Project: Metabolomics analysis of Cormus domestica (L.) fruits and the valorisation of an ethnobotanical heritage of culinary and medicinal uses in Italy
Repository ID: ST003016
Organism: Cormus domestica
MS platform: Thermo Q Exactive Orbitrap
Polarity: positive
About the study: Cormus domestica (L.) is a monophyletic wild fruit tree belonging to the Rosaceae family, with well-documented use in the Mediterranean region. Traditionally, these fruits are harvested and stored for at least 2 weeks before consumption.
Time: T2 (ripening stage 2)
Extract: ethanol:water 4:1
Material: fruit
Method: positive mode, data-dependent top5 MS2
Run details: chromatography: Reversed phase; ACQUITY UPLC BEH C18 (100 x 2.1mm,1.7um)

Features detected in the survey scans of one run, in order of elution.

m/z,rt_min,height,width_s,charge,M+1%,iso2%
465.2819,10.40,1.0e6,4,-,-,-
433.3284,10.40,7.8e5,5,-,-,-
629.4017,10.42,1.7e6,7,1,36,-
377.3022,10.42,1.4e6,3,-,-,-
429.3183,10.43,6.4e6,3,1,24,-
473.3445,10.43,4.2e6,3,-,-,-
357.2034,10.45,3.7e6,4,1,21,-
361.2345,10.45,2.1e6,4,-,-,-
267.2292,10.45,1.1e6,18,-,-,-
309.2399,10.45,1.1e6,5,-,-,-
315.2526,10.46,2.9e6,6,1,22,-
335.2210,10.46,8.9e5,4,-,-,-
295.2244,10.46,8.5e5,6,-,-,-
388.1821,10.47,5.2e6,3,-,-,-
390.1790,10.47,2.6e6,3,-,-,-
432.2030,10.47,2.0e6,5,-,-,-
431.3490,10.47,1.2e6,6,-,-,-
162.9915,10.47,9.4e5,14,-,-,-
172.9877,10.47,6.6e5,18,-,-,-
245.2261,10.48,5.0e6,3,-,-,-
348.2381,10.48,3.3e6,3,-,-,-
311.3057,10.48,2.8e6,3,-,-,-
339.3370,10.48,2.3e6,3,-,-,-
392.1773,10.48,1.9e6,3,-,-,-
380.1875,10.48,1.8e6,3,-,-,-
198.1851,10.48,1.8e6,3,-,-,-
75.5602,10.48,1.7e6,3,-,-,-
184.1694,10.48,1.6e6,3,-,-,-
170.1537,10.48,1.6e6,3,-,-,-
156.1381,10.48,1.4e6,4,-,-,-
142.1225,10.48,1.2e6,3,-,-,-
128.1068,10.48,8.7e5,3,-,-,-
107.0701,10.48,7.5e5,7,-,-,-
501.3549,10.48,7.4e5,3,-,-,-
123.1166,10.48,7.0e5,7,-,-,-
535.3605,10.50,8.0e5,3,-,-,-
431.2790,10.50,7.6e5,4,-,-,-
378.3571,10.50,6.9e5,3,-,-,-
203.0433,10.50,6.4e5,17,-,-,-
531.3861,10.51,7.3e6,6,1,30,-
575.4121,10.51,5.2e6,6,1,31,-
351.2502,10.51,4.9e6,3,-,-,-
394.3524,10.51,3.6e6,5,1,20,-
619.4384,10.51,3.6e6,6,1,33,-
663.4645,10.51,2.2e6,6,1,33,-
277.2136,10.51,2.2e6,5,-,-,-
377.3257,10.51,1.8e6,5,1,23,-
350.3261,10.51,1.7e6,5,-,-,-
326.2454,10.51,1.7e6,8,-,-,-
151.0963,10.51,1.4e6,4,-,-,-
195.1225,10.51,1.1e6,5,-,-,-
707.4904,10.51,1.1e6,6,1,54,-
387.2531,10.51,1.0e6,5,2,44,-
421.3287,10.51,9.0e5,5,-,-,-
421.3517,10.51,8.9e5,5,-,-,-
409.2665,10.51,8.2e5,7,2,67,-
365.2399,10.51,6.5e5,5,-,-,-
413.2870,10.51,6.2e5,6,-,-,-
422.3836,10.51,6.1e5,4,-,-,-
518.3214,10.52,6.9e6,3,1,30,-
526.4309,10.52,4.1e6,6,1,33,-
482.4048,10.52,3.9e6,6,1,36,-
438.3786,10.52,3.9e6,5,1,29,-
433.3648,10.52,2.8e6,3,1,27,-
570.4571,10.52,2.7e6,6,1,35,-
614.4834,10.52,1.8e6,6,1,39,-
369.2606,10.52,6.2e5,6,-,-,-
465.3778,10.52,6.2e5,5,-,-,-
297.2787,10.54,2.8e6,3,-,-,-
461.3597,10.54,1.4e6,4,-,-,-
658.5093,10.54,1.2e6,6,1,37,-
353.2296,10.54,1.0e6,2,-,-,-
619.3096,10.55,7.1e5,3,-,-,-
339.2503,10.58,2.2e6,6,-,-,-
353.3411,10.58,1.7e6,3,-,-,-
219.0263,10.58,6.0e5,11,-,-,-
377.2658,10.59,6.1e6,3,1,25,-
537.3552,10.59,1.1e6,5,-,-,-
523.3589,10.59,8.7e5,3,-,-,-
383.2766,10.59,7.8e5,5,-,-,-
145.0493,10.60,4.1e6,10,-,-,-
351.2502,10.60,2.4e6,4,-,-,-
352.2616,10.60,7.1e5,5,-,-,-
368.4246,10.62,1.9e6,3,-,-,-
353.2295,10.62,9.0e5,2,-,-,-
195.0986,10.62,7.0e5,39,-,-,-
203.0624,10.62,7.0e5,45,-,-,-
479.3492,10.63,3.9e6,5,1,37,-
306.2789,10.63,2.8e6,5,-,-,-
725.4800,10.63,1.5e6,4,1,39,-
282.2213,10.63,1.4e6,4,-,-,-
417.2970,10.63,1.4e6,5,-,-,-
312.2588,10.63,1.1e6,2,-,-,-
769.5062,10.63,9.7e5,4,-,-,-
371.1622,10.63,6.7e5,6,-,-,-
549.3756,10.64,4.7e6,3,1,31,-
505.3493,10.64,4.5e6,4,1,27,-
593.4017,10.64,3.8e6,4,1,38,-
461.3232,10.64,3.6e6,4,1,22,-
637.4279,10.64,3.2e6,4,1,35,-
